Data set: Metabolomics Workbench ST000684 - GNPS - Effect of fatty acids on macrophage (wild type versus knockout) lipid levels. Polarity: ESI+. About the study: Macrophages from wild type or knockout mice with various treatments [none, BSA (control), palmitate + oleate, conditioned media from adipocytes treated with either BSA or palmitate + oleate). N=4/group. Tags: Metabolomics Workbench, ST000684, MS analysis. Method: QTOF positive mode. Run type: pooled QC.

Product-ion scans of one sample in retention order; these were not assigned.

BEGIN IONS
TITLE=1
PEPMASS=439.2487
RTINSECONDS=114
319.1945 100
439.2481 52
379.2152 19
135.0795 5
263.1259 4
207.0983 4
133.0634 3
320.1985 3
267.2913 3
119.0835 2
161.1301 2
END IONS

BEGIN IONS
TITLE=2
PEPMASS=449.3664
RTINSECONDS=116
431.3483 100
413.3426 67
59.0623 45
403.3524 39
389.3386 26
414.2940 25
228.1981 18
433.1622 15
319.2576 11
161.1286 9
279.2274 8
432.2867 8
432.3264 8
391.2726 7
147.1223 6
205.1664 5
109.1026 5
187.1469 5
175.1073 5
175.1409 5
171.1425 5
366.1938 5
135.1146 4
119.0827 4
250.1871 4
81.0741 3
121.1020 3
413.3163 2
END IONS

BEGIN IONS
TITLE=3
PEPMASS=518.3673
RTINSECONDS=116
381.3003 100
459.2466 97
159.0645 46
441.3246 40
501.3889 16
501.3269 12
104.1068 11
483.3730 8
313.2702 7
465.3796 6
146.9795 6
265.2517 6
477.1750 6
516.6781 4
501.3537 4
501.2590 4
459.3104 3
119.0844 3
247.2470 3
457.2018 3
511.4268 2
504.3250 2
500.3824 2
483.3412 2
477.1991 2
END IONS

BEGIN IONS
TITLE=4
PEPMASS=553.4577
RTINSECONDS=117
497.3397 100
184.0726 21
413.7311 18
536.4068 17
518.3820 13
496.3354 12
456.1329 12
59.0614 11
479.3250 11
419.1833 9
185.0748 9
89.1167 4
104.1060 4
456.1549 4
535.3783 3
512.1931 3
500.3856 3
496.3651 3
491.3152 3
478.3251 3
477.2330 3
377.0950 3
535.3505 2
512.2139 2
END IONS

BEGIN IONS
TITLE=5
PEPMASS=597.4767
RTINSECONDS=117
510.3580 100
184.0727 7
579.4738 5
319.1948 4
561.5057 4
580.1622 3
104.1057 3
319.1823 2
579.4410 2
477.1711 2
END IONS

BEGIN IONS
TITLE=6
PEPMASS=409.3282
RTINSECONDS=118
409.3297 100
392.2939 8
391.3409 6
279.0249 5
391.3250 4
149.0225 4
392.3465 4
150.0331 4
195.1214 3
177.0898 3
221.1848 3
365.2113 2
308.1987 2
196.1299 2
211.1541 2
363.3055 1
151.0748 1
89.0601 1
220.1155 1
196.1197 1
179.1033 1
163.0667 1
71.0842 1
133.0849 1
377.2731 1
END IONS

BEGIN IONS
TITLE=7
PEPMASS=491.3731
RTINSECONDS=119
491.3672 100
435.1692 98
229.0026 33
183.0397 11
211.1298 8
379.1074 7
165.0306 5
239.1585 4
147.0192 3
474.3578 2
417.1574 2
117.0084 2
303.2375 2
END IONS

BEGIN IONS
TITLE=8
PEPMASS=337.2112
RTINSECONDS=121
59.0627 100
337.2132 59
319.1884 3
279.0885 3
216.9526 3
319.2658 3
END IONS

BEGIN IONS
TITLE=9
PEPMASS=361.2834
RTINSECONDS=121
361.2811 100
301.1431 69
59.0634 59
163.0739 53
164.0774 45
320.1917 28
344.1587 27
343.2196 20
105.0356 17
240.9933 15
240.9779 11
106.0365 7
344.1053 7
302.1567 6
344.2585 5
344.2899 5
343.2562 4
320.2121 4
122.1027 4
252.1337 4
88.1132 3
83.0528 3
157.1226 3
340.6579 2
325.1586 2
END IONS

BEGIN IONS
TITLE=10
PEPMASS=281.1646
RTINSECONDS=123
151.0275 100
150.0259 91
149.0222 56
281.1629 28
207.0888 15
121.0272 6
122.0320 6
206.0918 6
263.2355 3
123.0343 3
158.9892 2
65.0389 2
END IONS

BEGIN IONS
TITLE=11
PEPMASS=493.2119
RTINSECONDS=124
433.1544 100
377.0900 38
335.1755 31
321.0286 19
279.1126 17
223.0500 12
271.2053 11
215.1404 7
493.2130 6
476.2967 4
243.1714 2
213.1623 2
END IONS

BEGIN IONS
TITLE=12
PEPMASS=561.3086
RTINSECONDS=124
561.3069 100
59.0624 8
451.1457 2
281.1630 2
464.4080 2
451.1706 1
512.3758 1
END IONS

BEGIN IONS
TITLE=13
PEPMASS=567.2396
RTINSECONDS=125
567.2395 100
59.0631 13
532.4446 3
509.3829 3
531.4501 3
526.2346 2
526.2676 2
509.3611 2
550.4776 2
549.3815 2
550.3931 2
549.4440 1
507.2657 1
549.4244 1
532.4355 1
507.2863 1
319.2030 1
END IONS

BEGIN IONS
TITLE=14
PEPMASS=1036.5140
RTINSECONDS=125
531.2740 100
548.3002 47
1036.5100 36
397.2034 6
119.0844 3
411.1768 3
547.2637 3
506.3599 3
307.1177 2
END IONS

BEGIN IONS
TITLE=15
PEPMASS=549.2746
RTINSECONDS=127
532.2787 100
119.0855 32
120.0887 12
398.2054 12
263.1282 9
133.0644 8
412.1855 7
264.1318 7
489.2165 7
397.2022 5
377.0898 5
307.1187 3
531.2750 3
308.1200 3
134.0678 3
411.1815 3
433.1533 2
END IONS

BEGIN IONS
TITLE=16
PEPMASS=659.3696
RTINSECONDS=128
659.3742 100
129.1009 68
87.0567 13
129.1386 9
553.2665 7
459.2620 6
553.2563 6
599.3845 5
128.1189 3
279.1568 2
171.1511 2
251.0386 2
599.2861 2
531.2792 2
END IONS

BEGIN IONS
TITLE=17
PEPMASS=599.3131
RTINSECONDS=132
599.3126 100
531.2753 42
539.3077 11
119.0883 10
581.4734 6
321.2659 6
581.4556 6
263.1268 5
69.0464 5
133.0673 4
219.1741 4
539.2144 3
411.1788 3
397.2179 3
582.4261 3
582.2481 3
581.5222 3
307.1139 2
59.0613 2
597.5601 2
564.4509 2
111.0908 2
237.1619 2
526.3170 2
521.2068 2
279.1240 2
243.1100 2
235.1481 2
END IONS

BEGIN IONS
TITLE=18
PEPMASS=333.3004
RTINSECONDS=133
151.0947 100
284.2349 37
316.2516 36
284.2221 31
149.0576 27
315.1642 26
89.0615 19
177.1743 15
59.0656 14
284.2643 12
250.2175 6
END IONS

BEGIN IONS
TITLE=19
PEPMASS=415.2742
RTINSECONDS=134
295.1938 100
355.2160 19
355.2468 6
119.0849 4
313.2007 3
END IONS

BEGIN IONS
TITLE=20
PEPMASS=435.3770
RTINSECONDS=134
435.3761 100
417.3348 17
59.0620 14
400.3242 8
377.2014 6
399.3343 6
399.3139 5
354.3267 5
229.0066 4
394.1427 4
183.0370 3
418.3274 2
389.3195 2
375.1887 2
353.2621 2
337.1747 2
295.1981 2
400.2931 1
386.2927 1
165.0276 1
165.0439 1
418.3496 1
379.1147 1
159.1171 1
102.1298 1
END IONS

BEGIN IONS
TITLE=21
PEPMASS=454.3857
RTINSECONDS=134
454.3884 100
391.3558 15
419.3492 12
401.3435 9
413.2625 7
437.3659 5
85.0293 3
395.3255 3
295.1875 2
281.2491 2
353.2433 2
377.3296 1
320.1836 1
307.2750 1
437.3497 1
301.1428 1
279.2337 1
395.2978 1
144.1046 1
295.1992 1
419.3839 1
396.2652 1
394.1431 1
413.2781 1
303.2369 1
263.2363 1
401.3994 1
394.2882 1
END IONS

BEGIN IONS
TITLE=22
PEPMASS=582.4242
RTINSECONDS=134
524.3723 100
582.4282 13
184.0732 12
506.3631 7
104.1073 2
END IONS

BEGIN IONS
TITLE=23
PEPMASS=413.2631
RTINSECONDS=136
295.1937 100
353.2439 25
301.1407 17
133.0657 13
395.3439 10
372.2097 9
396.3315 7
363.3311 7
355.2836 7
59.0614 6
310.3094 6
129.0563 6
377.3535 5
81.0696 2
171.0054 2
END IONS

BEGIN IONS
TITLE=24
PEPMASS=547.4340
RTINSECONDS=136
488.2834 100
487.2797 16
104.1074 9
342.3096 8
146.9809 4
105.1107 2
END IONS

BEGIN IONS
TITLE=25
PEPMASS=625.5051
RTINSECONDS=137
625.5011 100
524.3720 80
525.3807 44
184.0718 8
104.1086 6
507.3447 4
506.3581 4
59.0628 3
590.5179 2
590.4745 2
563.3105 2
563.3341 2
608.5093 2
459.2254 2
590.4257 2
347.2684 2
565.3864 2
608.4499 2
285.0120 2
END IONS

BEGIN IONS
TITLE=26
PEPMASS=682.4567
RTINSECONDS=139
554.3353 100
622.3406 71
682.4551 26
554.8360 19
104.1072 9
562.3158 9
543.3430 9
447.2315 6
506.2956 4
503.2550 4
262.0799 4
664.2916 3
524.3752 3
546.3394 3
635.2271 2
664.2719 2
203.0068 2
664.2570 2
END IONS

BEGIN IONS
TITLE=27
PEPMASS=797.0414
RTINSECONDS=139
546.3520 100
524.3710 73
487.2823 16
547.3569 16
797.0435 15
525.3798 9
506.3580 6
184.0743 4
627.4733 3
104.1058 3
525.3585 3
341.3056 2
END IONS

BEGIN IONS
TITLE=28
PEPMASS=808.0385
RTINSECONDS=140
546.3533 100
487.2822 20
808.0373 16
547.3566 16
END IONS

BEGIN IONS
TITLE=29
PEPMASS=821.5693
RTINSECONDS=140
821.5594 100
546.3496 41
547.3465 19
546.3765 15
104.1073 13
487.2873 9
554.3431 9
126.0883 7
488.2838 7
737.4284 6
554.3278 5
524.3701 5
786.5341 4
547.3812 2
END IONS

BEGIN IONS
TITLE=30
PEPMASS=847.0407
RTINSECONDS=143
546.3540 100
816.0168 33
817.0242 24
816.5133 24
487.2796 22
847.0360 19
547.3503 19
104.1069 12
829.5444 9
524.3839 8
184.0743 6
548.3459 6
763.4656 5
817.5263 4
488.2835 4
524.3566 4
829.5139 3
564.8189 3
844.8566 3
569.2300 3
530.3873 3
503.2502 2
END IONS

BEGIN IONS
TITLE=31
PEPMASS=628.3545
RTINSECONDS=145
546.3539 100
628.3580 99
611.4755 43
487.2809 37
465.2359 26
415.2559 25
568.3353 11
295.2273 10
593.4816 10
133.0856 10
177.1107 7
575.4673 5
104.1064 5
89.0600 4
285.2795 4
371.2298 3
277.2145 3
329.3077 2
547.4799 2
341.3063 2
530.3723 2
221.1397 2
626.5070 2
END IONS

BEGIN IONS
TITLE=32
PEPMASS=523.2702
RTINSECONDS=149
523.2762 100
403.2179 58
505.4291 26
463.2282 11
59.0625 10
463.2798 9
463.3091 9
469.4078 6
463.1504 5
487.4304 4
487.4071 4
505.3603 4
381.2943 4
463.2586 3
469.3941 3
463.3593 3
505.4608 3
184.0713 3
279.2287 3
88.1126 2
345.2703 2
235.1483 2
243.1563 2
377.2451 2
331.1550 2
450.1236 2
104.1100 2
365.2753 1
END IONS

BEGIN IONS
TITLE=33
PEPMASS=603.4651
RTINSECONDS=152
321.2101 100
543.3598 4
542.2377 2
END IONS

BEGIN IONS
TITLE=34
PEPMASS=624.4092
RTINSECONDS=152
624.4107 100
59.0633 17
606.4017 9
607.4861 8
589.4392 5
589.4847 5
588.3637 5
607.4588 3
201.1676 2
184.0775 1
607.4327 1
589.4186 1
END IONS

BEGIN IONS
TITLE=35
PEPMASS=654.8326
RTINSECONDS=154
638.3092 100
637.3057 46
582.2472 31
581.2438 27
525.1808 9
526.1840 9
337.0243 3
393.0870 3
END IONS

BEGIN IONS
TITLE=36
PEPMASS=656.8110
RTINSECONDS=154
640.3157 100
637.3044 84
639.3120 82
583.2484 38
581.2435 31
584.2522 29
656.8089 24
638.3102 15
582.2478 11
654.3325 10
527.1860 10
525.1763 7
528.1875 6
526.1862 5
337.0251 3
394.0865 2
393.0892 2
395.0880 2
471.1245 2
END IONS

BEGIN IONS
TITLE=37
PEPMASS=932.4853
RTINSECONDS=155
637.3067 100
654.3353 43
581.2448 11
932.4895 9
END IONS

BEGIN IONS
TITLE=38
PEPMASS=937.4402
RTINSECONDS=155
659.2885 100
937.4401 87
301.1406 36
637.3075 7
638.3083 5
583.3867 4
584.3839 3
654.3354 2
END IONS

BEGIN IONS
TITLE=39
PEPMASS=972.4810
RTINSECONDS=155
637.3054 100
654.3338 33
638.3112 22
972.4848 20
581.2433 16
655.3373 7
525.1752 3
582.2415 2
END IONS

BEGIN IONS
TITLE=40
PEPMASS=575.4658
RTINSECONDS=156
575.4660 100
557.4528 51
461.3636 18
403.3564 10
539.4462 10
280.1611 9
149.0212 8
279.1580 5
205.0818 5
475.3761 5
531.2723 4
389.3410 4
206.0889 4
521.4289 4
279.2323 3
425.3388 3
515.3406 3
291.2311 3
443.3435 3
417.3779 3
150.0246 2
277.2185 2
412.3205 2
385.3471 2
487.3649 2
119.0819 2
295.2249 2
441.3623 2
END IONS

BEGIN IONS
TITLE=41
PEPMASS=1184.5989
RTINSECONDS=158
531.2749 100
1184.6024 47
548.3008 11
637.3032 9
397.1994 5
654.3292 3
411.1796 3
119.0850 3
END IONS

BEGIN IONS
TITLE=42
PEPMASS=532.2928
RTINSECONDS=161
119.0852 100
120.0884 38
398.2045 22
133.0646 20
473.3020 18
412.1852 16
263.1277 12
264.1303 11
397.2014 10
134.0677 7
411.1789 7
308.1224 7
307.1181 6
235.1478 4
236.1510 4
530.5900 3
244.1048 3
135.0792 3
243.0997 3
END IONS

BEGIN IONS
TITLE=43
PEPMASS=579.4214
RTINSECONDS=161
301.1403 100
579.4247 26
561.4823 7
570.9108 6
END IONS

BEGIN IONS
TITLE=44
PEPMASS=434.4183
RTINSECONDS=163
399.3251 100
88.1123 83
434.4205 76
417.3404 41
353.3162 20
381.3197 13
378.1027 13
417.2216 13
287.1885 11
287.2375 9
374.2848 9
155.1401 8
416.3317 7
393.3057 6
119.0864 6
209.1251 6
417.2511 5
399.2318 5
245.1445 5
370.2436 5
159.1131 5
357.1970 5
322.0296 5
316.2003 5
314.1856 5
193.1199 4
416.3737 4
135.0802 4
END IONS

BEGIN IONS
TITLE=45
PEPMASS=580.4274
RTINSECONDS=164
580.4341 100
524.3727 65
302.1424 48
301.1426 47
184.0726 15
571.9067 5
506.3625 4
562.4914 4
104.1076 3
545.4301 2
479.3451 2
544.4818 2
133.0858 2
572.4203 2
571.4060 2
545.4608 2
506.3876 2
526.4732 1
563.4454 1
545.3845 1
166.0617 1
89.0585 1
END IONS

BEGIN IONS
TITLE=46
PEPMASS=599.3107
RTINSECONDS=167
599.3167 100
531.2785 77
69.0462 16
119.0857 15
581.4455 9
397.2049 8
581.4938 8
321.3194 7
563.5048 7
582.4775 7
528.4875 6
59.0633 5
263.1295 5
411.1780 5
539.3283 4
372.2226 4
133.0634 3
107.0705 3
597.5569 3
539.2568 3
320.3040 3
564.4865 3
582.4628 2
581.5221 2
320.3333 2
304.2839 2
321.2405 2
END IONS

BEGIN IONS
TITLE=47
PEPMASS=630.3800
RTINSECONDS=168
630.3791 100
531.2767 39
100.1128 8
467.3685 7
119.0883 6
397.2048 5
595.4352 5
263.1274 4
483.3690 3
595.4972 3
133.0648 3
439.3315 3
343.1758 3
595.4117 3
411.1950 2
88.1124 2
83.0872 2
612.4335 2
526.2459 1
59.0623 1
279.2289 1
235.1451 1
357.1860 1
598.4388 1
567.3672 1
567.4142 1
299.2539 1
483.3485 1
END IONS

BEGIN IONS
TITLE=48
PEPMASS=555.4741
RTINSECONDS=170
555.4691 100
59.0613 14
539.2584 12
553.4924 5
538.4378 5
301.1331 3
421.1902 3
421.2072 2
328.2082 2
537.4377 2
221.1391 1
253.1194 1
520.4788 1
133.0863 1
553.6601 1
123.0878 1
END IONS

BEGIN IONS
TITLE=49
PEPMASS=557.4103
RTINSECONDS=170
540.2593 100
159.0800 13
557.4149 9
160.0823 8
484.1860 7
522.4341 4
548.8964 3
231.0794 3
253.1205 3
371.2296 3
175.0151 3
107.0506 2
540.4341 2
372.2240 2
END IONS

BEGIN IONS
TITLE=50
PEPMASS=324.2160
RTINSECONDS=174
324.2133 100
149.0210 60
279.1605 46
289.1551 17
205.0849 13
242.2417 8
279.1066 6
205.1032 6
282.1723 4
181.0572 4
241.1682 3
101.0602 3
85.1010 2
END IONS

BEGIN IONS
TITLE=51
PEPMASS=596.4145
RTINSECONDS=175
596.4187 100
403.3559 60
561.4868 52
543.3735 16
137.0590 14
579.5022 13
543.4767 11
445.3013 6
279.2377 5
578.4947 5
525.4660 4
391.3533 3
579.3862 3
579.4714 3
468.3676 3
435.3524 2
427.3709 2
469.3708 2
468.3460 2
579.4594 2
161.0582 2
579.4473 2
293.2314 2
560.4645 2
543.5065 2
427.3462 2
418.3619 1
141.0198 1
END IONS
